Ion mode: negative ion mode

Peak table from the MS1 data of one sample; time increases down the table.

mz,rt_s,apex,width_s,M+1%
627.437,943,4.6e1,6,44
900.657,943,2.7e1,4,-
1060.522,943,1.8e1,4,-
861.625,943,1.7e1,7,-
887.661,944,8.0e1,28,-
1056.561,944,1.7e1,4,-
1062.516,944,3.3e1,4,-
481.334,945,6.0e1,13,-
1066.510,945,2.8e1,3,-
176.834,945,1.7e1,3,-
197.809,945,8.7e1,16,-
994.570,945,3.3e1,4,-
1065.526,946,2.9e1,5,-
339.200,946,1.8e1,4,-
669.510,946,6.7e1,22,69
899.671,946,2.7e1,6,-
483.335,946,1.9e1,3,-
406.274,947,7.3e1,7,-
172.831,947,6.6e1,14,-
509.331,947,5.1e1,5,-
200.853,947,4.8e1,4,-
945.681,947,2.4e1,4,-
135.894,947,1.8e1,6,-
886.668,947,6.5e1,12,-
888.653,947,6.2e1,6,-
153.869,947,3.1e1,5,-
628.458,947,2.3e1,3,-
465.341,948,7.5e1,8,-
219.845,948,6.2e1,13,-
997.595,948,3.6e1,10,-
932.662,948,3.1e1,5,-
1034.526,948,1.8e1,3,-
263.164,948,9.3e1,19,-
846.623,948,8.3e1,9,-
355.161,948,7.8e1,5,-
465.333,948,7.6e1,15,-
916.660,948,5.9e1,8,-
199.848,948,5.0e1,4,-
1065.545,948,3.5e1,5,-
900.648,948,3.1e1,4,-
